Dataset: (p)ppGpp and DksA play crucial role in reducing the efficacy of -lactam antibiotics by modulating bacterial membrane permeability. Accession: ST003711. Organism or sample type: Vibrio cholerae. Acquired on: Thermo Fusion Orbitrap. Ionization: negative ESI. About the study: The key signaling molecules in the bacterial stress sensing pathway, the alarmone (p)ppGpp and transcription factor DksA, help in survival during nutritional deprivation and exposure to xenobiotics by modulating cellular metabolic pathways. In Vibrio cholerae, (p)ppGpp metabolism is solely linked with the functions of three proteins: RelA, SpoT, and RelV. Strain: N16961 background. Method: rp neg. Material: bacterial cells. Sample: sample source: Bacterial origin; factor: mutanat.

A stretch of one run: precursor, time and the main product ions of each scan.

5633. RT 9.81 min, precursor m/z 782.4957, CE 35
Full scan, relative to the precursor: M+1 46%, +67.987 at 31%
# MAJOR (>30%)
253.217	714.507	281.248

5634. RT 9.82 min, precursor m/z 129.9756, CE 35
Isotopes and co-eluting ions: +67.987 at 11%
# MAJOR (>30%)
61.988

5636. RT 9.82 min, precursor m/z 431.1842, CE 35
# MAJOR (>30%)
180.989	158.978	304.985	130.983	306.980	302.988	189.940	266.985	427.177	69.947	241.065

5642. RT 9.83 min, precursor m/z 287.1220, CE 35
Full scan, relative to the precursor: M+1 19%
# MAJOR (>30%)
287.121
# MODERATE (5-30%)
149.988	154.992	255.096	56.059	134.962	130.897	56.057

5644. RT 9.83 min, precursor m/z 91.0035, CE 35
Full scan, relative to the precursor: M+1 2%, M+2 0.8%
# MAJOR (>30%)
86.655	53.441

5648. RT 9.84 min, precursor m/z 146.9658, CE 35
# MAJOR (>30%)
61.988

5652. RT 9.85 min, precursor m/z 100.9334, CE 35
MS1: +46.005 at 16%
# MAJOR (>30%)
67.843	79.961	71.613	73.801	53.788	57.983	50.305	56.032

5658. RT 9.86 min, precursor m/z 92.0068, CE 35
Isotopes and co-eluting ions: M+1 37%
# MAJOR (>30%)
58.202	81.786	56.804

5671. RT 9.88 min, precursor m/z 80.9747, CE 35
# MAJOR (>30%)
74.339	64.482	51.976

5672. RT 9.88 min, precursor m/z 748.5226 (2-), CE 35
# MAJOR (>30%)
748.519	281.248	282.252	255.233
# MODERATE (5-30%)
253.217	256.236	254.220	152.995	173.556	283.264
# MINOR (<5%)
78.959	61.988	284.268	227.031	171.006	1490.122	474.874	295.181

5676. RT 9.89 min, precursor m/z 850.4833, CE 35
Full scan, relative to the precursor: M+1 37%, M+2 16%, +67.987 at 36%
# MAJOR (>30%)
253.217	714.507	281.248
# MODERATE (5-30%)
782.495
# MINOR (<5%)
112.985	715.512	478.293

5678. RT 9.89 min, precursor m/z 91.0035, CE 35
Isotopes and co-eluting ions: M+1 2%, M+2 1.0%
# MAJOR (>30%)
77.584	78.001	58.449	86.041	79.483	58.751	87.919	62.496	69.296	60.671

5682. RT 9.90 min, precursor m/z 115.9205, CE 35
# MAJOR (>30%)
99.925	115.920
# MODERATE (5-30%)
62.056	96.019

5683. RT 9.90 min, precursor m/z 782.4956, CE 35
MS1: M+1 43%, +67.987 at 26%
# MAJOR (>30%)
253.217	281.248	714.507
# MINOR (<5%)
140.011

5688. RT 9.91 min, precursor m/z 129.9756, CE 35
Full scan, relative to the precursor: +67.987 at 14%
# MAJOR (>30%)
61.988

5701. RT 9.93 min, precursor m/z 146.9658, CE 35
# MAJOR (>30%)
61.988

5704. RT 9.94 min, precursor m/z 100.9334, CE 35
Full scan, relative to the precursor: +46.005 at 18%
# MAJOR (>30%)
56.105	69.884	50.958	77.700	51.658

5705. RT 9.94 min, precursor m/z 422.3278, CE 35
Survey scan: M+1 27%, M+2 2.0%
# MAJOR (>30%)
278.986	298.993	316.982	318.999
# MODERATE (5-30%)
266.986	78.982	133.841	225.868	62.945	66.976	73.990

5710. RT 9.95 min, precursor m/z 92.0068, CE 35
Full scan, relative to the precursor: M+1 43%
# MAJOR (>30%)
54.778	77.260	51.597	66.439	78.980

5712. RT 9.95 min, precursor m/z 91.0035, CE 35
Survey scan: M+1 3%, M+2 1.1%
# MAJOR (>30%)
80.634	69.565	57.745	83.599	64.466	53.144	79.052	53.350

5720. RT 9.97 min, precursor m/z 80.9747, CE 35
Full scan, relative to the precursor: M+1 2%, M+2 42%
# MAJOR (>30%)
58.581	52.691	62.810	51.825	72.709	60.425	55.021	65.843

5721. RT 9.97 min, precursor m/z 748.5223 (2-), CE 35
# MAJOR (>30%)
748.520	281.248	282.252	253.217	255.233
# MODERATE (5-30%)
254.220	256.236	152.995	61.988	283.263	173.554
# MINOR (<5%)
78.959	171.006	284.268	484.277

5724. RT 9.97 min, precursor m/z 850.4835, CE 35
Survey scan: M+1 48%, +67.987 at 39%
# MAJOR (>30%)
253.217	714.507	281.249
# MODERATE (5-30%)
782.493

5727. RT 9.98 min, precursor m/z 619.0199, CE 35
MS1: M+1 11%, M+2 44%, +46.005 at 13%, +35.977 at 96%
# MAJOR (>30%)
414.980	255.233	434.986	454.992	61.988	227.202	391.226	266.986
# MODERATE (5-30%)
152.996	149.998	242.986	495.004	428.976	498.982	378.979	452.975	474.998	190.811	96.928	231.004	136.137	150.952

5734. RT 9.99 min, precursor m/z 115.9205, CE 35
# MAJOR (>30%)
99.925	115.920
# MODERATE (5-30%)
53.004	50.473	61.279	75.156	96.446	61.411	62.679	61.878	85.226

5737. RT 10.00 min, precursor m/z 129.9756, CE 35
# MAJOR (>30%)
61.988

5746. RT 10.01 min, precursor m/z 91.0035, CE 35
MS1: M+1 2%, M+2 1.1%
# MAJOR (>30%)
53.187	87.142	70.578	83.323	66.677	55.437	53.652	66.139

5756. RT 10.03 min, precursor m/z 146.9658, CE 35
# MAJOR (>30%)
61.988

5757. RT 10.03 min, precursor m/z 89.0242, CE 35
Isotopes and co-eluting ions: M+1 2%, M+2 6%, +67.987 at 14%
# MAJOR (>30%)
89.024
# MODERATE (5-30%)
56.043	60.981	67.970

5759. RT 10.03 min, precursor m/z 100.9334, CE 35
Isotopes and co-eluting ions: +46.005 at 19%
# MAJOR (>30%)
93.947	61.044	89.941	76.022

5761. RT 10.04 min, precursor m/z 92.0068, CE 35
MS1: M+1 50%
# MAJOR (>30%)
80.932	83.044	88.801

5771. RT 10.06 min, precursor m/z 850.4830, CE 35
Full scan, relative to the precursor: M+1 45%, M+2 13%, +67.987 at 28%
# MAJOR (>30%)
253.217	714.507	281.248
# MODERATE (5-30%)
782.496
# MINOR (<5%)
112.985

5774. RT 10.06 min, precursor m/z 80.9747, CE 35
# MAJOR (>30%)
77.048	76.635	62.165	61.735

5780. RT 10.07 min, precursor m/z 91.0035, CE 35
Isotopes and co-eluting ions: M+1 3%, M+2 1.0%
# MAJOR (>30%)
53.034	55.614	53.728	88.403

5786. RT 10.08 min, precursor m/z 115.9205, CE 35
# MAJOR (>30%)
99.925	115.920
# MODERATE (5-30%)
66.665	56.752	76.753	106.163	93.585	102.190	97.978	60.308

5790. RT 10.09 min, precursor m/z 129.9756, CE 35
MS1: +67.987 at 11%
# MAJOR (>30%)
61.988

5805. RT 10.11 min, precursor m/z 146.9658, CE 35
# MAJOR (>30%)
61.988

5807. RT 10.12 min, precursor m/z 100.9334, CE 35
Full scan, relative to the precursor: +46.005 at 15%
# MAJOR (>30%)
65.679	92.461	50.437	63.783	57.435	67.827	72.394

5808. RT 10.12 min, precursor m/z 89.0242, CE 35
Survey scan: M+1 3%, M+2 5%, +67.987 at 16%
# MAJOR (>30%)
89.024
# MODERATE (5-30%)
54.986	74.479

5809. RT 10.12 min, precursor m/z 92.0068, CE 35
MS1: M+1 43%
# MAJOR (>30%)
89.573	66.710	76.157

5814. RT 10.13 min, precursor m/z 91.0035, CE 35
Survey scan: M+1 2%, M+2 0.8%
# MAJOR (>30%)
54.450	86.621	87.577	63.164	76.494	54.113	75.686	62.953	61.423	61.946

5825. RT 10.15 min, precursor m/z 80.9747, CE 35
# MAJOR (>30%)
60.011	75.800	54.836	54.443	75.276	51.696

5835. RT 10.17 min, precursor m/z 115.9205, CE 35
# MAJOR (>30%)
99.925	115.921
# MODERATE (5-30%)
90.040	58.978

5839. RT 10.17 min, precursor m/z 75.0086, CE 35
# MAJOR (>30%)
75.008	73.120	73.088

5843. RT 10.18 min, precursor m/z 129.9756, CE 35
# MAJOR (>30%)
61.988

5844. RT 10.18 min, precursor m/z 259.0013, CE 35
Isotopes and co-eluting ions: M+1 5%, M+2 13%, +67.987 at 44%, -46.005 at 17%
# MAJOR (>30%)
154.992	102.948	174.998	146.938
# MODERATE (5-30%)
160.954	215.855

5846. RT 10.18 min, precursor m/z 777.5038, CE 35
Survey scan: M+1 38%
# MAJOR (>30%)
253.217	281.248
# MODERATE (5-30%)
714.507	78.959	61.988	255.233
# MINOR (<5%)
140.011

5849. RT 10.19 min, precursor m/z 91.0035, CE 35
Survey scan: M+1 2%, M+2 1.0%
# MAJOR (>30%)
62.148	55.733	52.508	62.188

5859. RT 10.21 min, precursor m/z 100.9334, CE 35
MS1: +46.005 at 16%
# MAJOR (>30%)
66.046	56.052	66.957	75.024	89.903

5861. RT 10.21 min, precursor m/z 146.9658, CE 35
# MAJOR (>30%)
61.988

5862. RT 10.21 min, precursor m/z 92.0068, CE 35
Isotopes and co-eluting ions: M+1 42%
# MAJOR (>30%)
62.625	58.529	60.367	63.828	52.542	57.027

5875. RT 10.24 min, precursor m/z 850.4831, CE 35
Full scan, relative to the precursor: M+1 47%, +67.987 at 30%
# MAJOR (>30%)
253.217	714.507	281.248
# MODERATE (5-30%)
782.496

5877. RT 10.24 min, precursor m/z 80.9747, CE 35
# MAJOR (>30%)
58.074	71.014	54.444

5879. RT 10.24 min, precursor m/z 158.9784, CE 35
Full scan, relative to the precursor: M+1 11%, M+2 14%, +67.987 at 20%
# MAJOR (>30%)
102.988	130.983
# MODERATE (5-30%)
68.995	67.069

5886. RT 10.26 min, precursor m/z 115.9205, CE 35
# MAJOR (>30%)
99.925	115.920
# MODERATE (5-30%)
62.380	95.838	50.818	90.695

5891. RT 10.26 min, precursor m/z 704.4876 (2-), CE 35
# MAJOR (>30%)
704.486	269.212	255.233
# MODERATE (5-30%)
253.217	452.277	59.013	196.038	540.971	173.542
# MINOR (<5%)
254.220	1279.283	270.215	851.997	61.988	234.077	95.733	1171.815	126.318	428.586	1227.013	64.680	140.011

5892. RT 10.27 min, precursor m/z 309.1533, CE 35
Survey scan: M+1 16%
# MAJOR (>30%)
309.153
# MODERATE (5-30%)
204.989	223.043	224.996	96.960	210.036	209.027
# MINOR (<5%)
183.012	59.013	61.988	122.960	214.912

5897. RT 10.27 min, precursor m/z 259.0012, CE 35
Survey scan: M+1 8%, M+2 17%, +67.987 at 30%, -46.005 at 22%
# MAJOR (>30%)
154.992	174.999	102.948
# MODERATE (5-30%)
150.000	158.881	146.854	56.057	211.955

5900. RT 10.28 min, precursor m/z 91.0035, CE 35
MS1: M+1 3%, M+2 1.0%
# MAJOR (>30%)
83.468	87.788	69.221	62.822	61.182	53.165

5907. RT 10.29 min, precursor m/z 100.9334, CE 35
# MAJOR (>30%)
56.723	76.991	64.349	65.457	53.562	86.824	51.147
